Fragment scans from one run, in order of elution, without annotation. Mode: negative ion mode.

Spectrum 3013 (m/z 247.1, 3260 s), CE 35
229.2 100

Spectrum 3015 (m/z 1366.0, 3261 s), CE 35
1080.6 100

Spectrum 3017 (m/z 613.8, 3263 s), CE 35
383.1 35
397.1 40
423.1 21
507.0 29
523.2 24
540.1 22
545.0 63
554.0 23
556.0 62
567.1 26
568.0 89
569.2 51
570.4 22
577.6 32
583.0 52
583.9 40
590.1 52
595.7 100

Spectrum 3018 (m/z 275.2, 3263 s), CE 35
229.1 5
230.8 7
257.2 100

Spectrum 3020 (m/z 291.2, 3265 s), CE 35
213.2 13
229.3 14
255.0 5
273.1 100

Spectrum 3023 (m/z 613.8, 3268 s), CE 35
331.1 26
339.4 17
487.1 15
499.1 30
512.1 14
517.1 11
518.2 8
522.5 29
534.4 22
541.5 61
546.1 31
554.4 42
568.4 19
577.2 11
588.8 28
595.0 37
596.1 100
614.0 14

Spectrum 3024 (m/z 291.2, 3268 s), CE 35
179.1 6
213.2 16
229.1 7
247.1 10
255.2 12
272.3 16
273.2 100

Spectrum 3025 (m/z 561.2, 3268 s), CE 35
244.0 39
329.8 13
332.0 15
348.2 16
375.5 32
393.3 15
460.8 13
465.4 20
473.3 27
481.5 19
496.5 17
501.3 22
514.9 100
515.6 19
534.7 13
542.5 57
543.7 31
546.0 13

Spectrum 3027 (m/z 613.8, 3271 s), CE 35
325.0 12
346.8 13
437.8 7
446.0 8
482.2 27
511.1 7
517.1 8
524.7 29
532.7 7
550.5 8
559.2 36
566.9 75
567.9 86
569.5 13
570.2 51
592.8 42
594.8 64
595.9 100

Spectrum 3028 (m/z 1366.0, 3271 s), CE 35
1206.0 100

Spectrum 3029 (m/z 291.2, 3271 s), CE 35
126.9 3
195.0 3
213.1 6
229.1 12
247.0 5
255.1 9
272.5 8
273.2 100

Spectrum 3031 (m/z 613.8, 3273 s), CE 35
299.0 28
313.4 20
371.4 34
380.2 17
421.4 15
509.1 25
523.8 16
528.0 46
529.3 100
541.2 28
567.1 57
567.9 81
569.0 53
578.0 52
590.6 16
595.3 56
596.1 38
597.6 17

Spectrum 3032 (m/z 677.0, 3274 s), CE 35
395.2 7
506.9 26
534.9 6
560.7 10
576.3 22
579.9 42
587.5 9
591.1 6
615.0 54
630.4 21
632.6 14
641.6 18
647.1 13
658.6 100
659.9 18
662.0 6
677.0 13

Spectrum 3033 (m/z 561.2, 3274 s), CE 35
329.5 13
330.4 17
331.2 16
389.0 19
389.6 18
428.1 14
431.3 25
472.3 26
481.3 14
493.4 15
503.2 17
509.0 29
514.5 54
515.3 20
518.4 15
523.9 19
538.6 16
543.3 100

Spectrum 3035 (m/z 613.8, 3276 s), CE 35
235.1 18
275.0 14
279.0 21
388.1 22
427.0 16
494.9 29
517.9 66
521.7 30
548.4 25
554.3 14
567.1 100
568.7 71
572.1 14
577.2 35
580.8 74
586.9 16
592.4 24
595.0 39

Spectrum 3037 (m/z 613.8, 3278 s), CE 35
232.9 16
253.3 18
367.3 37
414.0 10
453.8 13
470.7 35
496.4 12
529.3 18
537.8 18
550.0 12
551.9 15
567.6 100
569.9 74
571.3 24
579.3 43
595.1 45
596.5 58
604.1 10

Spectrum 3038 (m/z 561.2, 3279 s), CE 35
315.2 8
417.0 13
431.1 7
465.1 25
469.1 16
497.1 12
501.3 32
514.2 39
515.1 67
517.0 89
526.0 11
539.7 33
543.0 100
544.1 13
545.4 14
551.7 13
552.3 10
560.9 16

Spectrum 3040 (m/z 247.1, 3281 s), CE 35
229.1 100

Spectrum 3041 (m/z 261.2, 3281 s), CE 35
199.2 3
243.2 100
245.3 3

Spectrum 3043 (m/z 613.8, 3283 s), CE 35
302.9 11
403.9 9
513.0 7
516.2 13
523.4 12
525.2 15
539.2 7
542.5 6
545.2 10
567.1 16
567.8 23
568.5 8
569.3 13
585.7 7
591.0 13
595.6 100
604.5 21
605.5 6

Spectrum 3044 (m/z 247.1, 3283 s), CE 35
229.1 100
231.2 4

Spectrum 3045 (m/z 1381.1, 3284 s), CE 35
1204.5 100
1226.9 28
1362.4 49

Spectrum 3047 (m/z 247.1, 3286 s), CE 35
229.2 100

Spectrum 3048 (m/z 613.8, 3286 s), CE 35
243.4 36
443.7 40
516.9 47
527.3 87
529.5 37
545.1 56
549.1 29
550.1 32
567.4 93
568.2 59
570.8 100
577.3 52
578.1 70
586.9 68
595.2 89
595.9 59
604.3 66
605.0 22

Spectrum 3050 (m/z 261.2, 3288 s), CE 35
197.1 8
243.1 100

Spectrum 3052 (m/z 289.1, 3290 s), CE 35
245.0 4
253.1 12
271.2 100

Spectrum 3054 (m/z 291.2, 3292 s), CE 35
213.0 6
229.1 15
255.3 13
272.5 15
273.2 100

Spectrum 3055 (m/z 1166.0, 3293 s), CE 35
906.0 57
1006.2 100
1117.7 14
1141.7 7

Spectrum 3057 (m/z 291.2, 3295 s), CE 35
179.2 4
213.2 12
229.3 12
245.1 4
247.0 3
255.2 9
272.1 4
273.1 100

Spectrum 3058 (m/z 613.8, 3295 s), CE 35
255.0 14
274.5 11
278.1 8
457.2 15
484.3 9
493.2 13
517.3 16
518.3 9
526.1 9
549.9 13
567.4 100
568.3 13
569.2 17
570.3 27
583.7 12
595.3 49
596.2 15
604.8 23

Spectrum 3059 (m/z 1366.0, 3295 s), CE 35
969.7 41
1283.6 72
1324.8 100

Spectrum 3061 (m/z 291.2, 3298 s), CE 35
213.1 8
229.1 16
247.2 4
255.2 8
273.1 100

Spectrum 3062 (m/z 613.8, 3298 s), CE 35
231.0 26
398.4 37
453.1 28
492.0 72
513.9 23
529.1 34
538.3 23
552.9 35
565.2 63
567.1 100
567.9 25
569.0 45
581.5 35
583.0 85
595.2 84
595.9 30
598.0 23
614.1 61

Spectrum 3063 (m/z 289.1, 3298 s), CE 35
243.0 4
245.1 6
253.1 16
271.2 100

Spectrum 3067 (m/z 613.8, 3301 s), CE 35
333.5 10
355.3 29
411.7 10
414.5 15
512.1 22
517.3 19
523.0 28
549.9 25
562.6 13
567.3 100
568.0 43
569.9 14
575.2 46
578.1 18
585.8 11
595.4 74
596.1 55
609.2 17

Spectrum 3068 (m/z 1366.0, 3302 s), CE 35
1346.2 100

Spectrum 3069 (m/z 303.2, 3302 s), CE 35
241.2 5
257.1 3
259.4 9
267.3 7
285.2 100

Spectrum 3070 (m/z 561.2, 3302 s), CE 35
185.2 10
355.5 7
388.9 38
414.6 6
459.1 6
464.7 8
466.5 13
480.4 6
490.9 11
493.4 7
497.4 7
514.9 5
517.1 70
524.8 33
526.4 10
542.3 100
543.6 30
552.9 41

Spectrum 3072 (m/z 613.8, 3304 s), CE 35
223.2 13
272.2 13
317.1 26
470.6 11
509.2 12
517.5 16
523.2 14
526.2 28
546.4 19
567.3 100
569.2 17
572.6 34
581.1 14
595.2 57
596.0 58
596.7 36
604.8 49
613.8 11

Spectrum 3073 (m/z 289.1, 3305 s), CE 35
227.4 3
253.2 17
255.2 3
271.2 100

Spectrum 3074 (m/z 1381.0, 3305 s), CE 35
1286.3 100

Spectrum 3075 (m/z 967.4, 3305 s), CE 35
867.5 12
907.7 46
920.7 100
948.9 91
949.7 24

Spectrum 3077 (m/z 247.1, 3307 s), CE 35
229.1 100

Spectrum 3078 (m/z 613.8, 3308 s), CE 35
265.2 25
313.5 34
317.6 30
360.9 14
517.1 25
521.0 27
529.1 12
541.9 69
567.2 28
570.8 97
576.7 62
590.4 87
594.9 26
595.8 75
596.9 100
598.8 14
604.9 47
607.3 26

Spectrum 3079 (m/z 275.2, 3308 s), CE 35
231.1 6
257.3 100
259.1 5

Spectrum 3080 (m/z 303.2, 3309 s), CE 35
257.0 4
267.2 10
285.3 100

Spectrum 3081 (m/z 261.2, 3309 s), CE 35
199.0 3
215.0 5
216.9 4
243.1 100

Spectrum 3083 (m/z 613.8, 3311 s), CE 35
201.3 26
239.1 8
312.9 14
369.2 46
490.3 12
508.2 20
519.0 21
539.7 13
567.0 35
568.0 66
569.4 29
570.1 28
577.8 23
580.3 40
582.2 13
590.5 68
595.0 100
595.9 38

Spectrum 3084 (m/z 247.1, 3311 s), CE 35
229.2 100

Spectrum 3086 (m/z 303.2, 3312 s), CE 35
241.2 4
258.9 4
267.3 8
285.1 100

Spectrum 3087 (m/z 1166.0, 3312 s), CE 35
1006.1 100
1009.8 5
1051.3 4

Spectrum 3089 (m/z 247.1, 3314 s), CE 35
229.1 100

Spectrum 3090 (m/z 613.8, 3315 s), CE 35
424.5 9
486.8 10
526.6 10
545.3 24
551.4 17
553.3 17
565.1 10
565.8 13
567.3 36
568.1 44
570.0 46
575.1 14
582.9 19
586.0 15
588.9 8
595.9 19
604.8 100
610.2 13

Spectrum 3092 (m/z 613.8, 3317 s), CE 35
171.6 18
355.2 52
369.3 52
371.4 51
399.9 48
424.4 28
435.5 53
450.9 20
491.3 25
549.2 25
561.8 28
567.3 62
569.1 30
591.1 23
594.8 100
595.7 54
604.9 49
613.7 28

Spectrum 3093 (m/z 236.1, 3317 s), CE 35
125.7 7
127.9 6
161.1 5
172.1 100
180.3 11
191.7 16
192.8 4
217.8 9

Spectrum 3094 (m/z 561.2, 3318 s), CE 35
212.8 18
422.8 29
466.4 15
468.9 37
472.8 15
474.1 22
475.1 22
488.0 17
497.4 14
498.2 12
515.3 58
525.5 29
531.6 35
532.3 32
537.2 54
543.1 100
544.9 51
552.2 79

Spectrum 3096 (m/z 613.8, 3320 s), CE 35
242.2 29
257.1 27
397.3 20
483.4 13
512.2 12
517.4 68
534.5 15
539.3 13
545.2 20
549.9 37
556.6 16
567.5 51
568.1 14
589.1 98
591.4 15
595.5 100
596.4 20
604.1 33

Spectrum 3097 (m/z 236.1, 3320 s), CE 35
126.2 7
128.0 19
145.9 5
163.9 5
172.1 100
192.2 4
218.3 7

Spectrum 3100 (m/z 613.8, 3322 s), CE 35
481.1 18
502.2 23
517.4 39
524.3 14
526.2 90
544.9 12
550.2 12
558.7 21
567.1 100
567.9 34
570.1 26
591.5 85
593.3 24
594.6 38
595.6 17
603.9 18
604.6 78
611.3 23

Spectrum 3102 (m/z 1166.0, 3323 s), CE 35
723.8 17
905.9 9
985.0 17
1006.1 100
1082.3 43
1119.5 4
1138.8 15
1145.8 6

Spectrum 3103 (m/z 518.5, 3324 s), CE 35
326.8 34
334.3 28
387.5 26
421.1 59
431.0 62
450.0 38
455.2 16
456.1 38
462.2 22
472.0 17
474.3 26
476.0 73
485.8 17
490.0 34
499.4 36
500.2 62
501.2 61
509.6 100

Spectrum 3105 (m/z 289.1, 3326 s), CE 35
253.2 20
255.0 5
271.2 100

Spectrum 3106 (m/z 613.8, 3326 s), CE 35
277.1 14
405.3 19
419.2 14
421.3 7
435.8 29
442.3 19
457.3 15
497.2 17
528.9 7
550.5 5
567.0 79
569.6 63
578.4 6
582.2 100
595.1 30
596.2 42
598.7 35

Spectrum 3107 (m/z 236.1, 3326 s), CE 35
126.2 23
128.0 5
172.1 100
191.3 7
192.3 27
218.2 5

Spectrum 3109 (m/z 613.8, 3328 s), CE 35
364.5 14
424.9 11
504.2 16
514.4 10
516.9 20
542.1 18
546.1 26
551.6 13
561.0 13
567.2 66
568.4 29
569.1 22
569.8 10
571.9 11
573.6 13
575.1 8
577.1 40
596.0 100

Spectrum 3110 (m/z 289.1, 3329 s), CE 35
253.1 21
271.3 100

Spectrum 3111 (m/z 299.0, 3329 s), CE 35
237.3 3
253.1 6
255.1 8
263.4 4
281.2 23
283.0 100
284.2 6

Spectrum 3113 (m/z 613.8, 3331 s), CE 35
245.1 23
468.1 16
518.5 22
538.9 20
545.2 23
549.8 26
556.3 23
560.0 23
567.9 77
568.9 38
569.9 68
571.0 19
576.6 29
577.7 100
580.5 46
593.9 13
595.3 94
596.2 62

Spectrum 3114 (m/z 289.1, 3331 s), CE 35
253.2 14
271.2 100

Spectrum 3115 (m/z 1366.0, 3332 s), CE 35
1206.3 92
1282.3 100

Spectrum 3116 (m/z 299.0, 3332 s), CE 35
239.1 3
253.1 5
255.3 3
281.1 12
283.1 100

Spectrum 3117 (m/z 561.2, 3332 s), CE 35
257.4 11
355.6 10
371.4 9
378.1 18
425.4 12
438.9 14
460.7 18
473.2 13
487.6 52
493.1 13
515.1 50
527.5 22
531.0 25
541.8 10
542.7 100
543.4 9
552.9 24
559.5 10

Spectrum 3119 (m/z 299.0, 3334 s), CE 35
255.3 10
263.2 4
281.2 24
282.9 100
284.0 8

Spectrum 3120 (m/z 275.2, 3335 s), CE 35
257.2 100

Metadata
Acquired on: LTQ-FT (Thermo Fisher Scientific)
This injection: blank injection
Dataset: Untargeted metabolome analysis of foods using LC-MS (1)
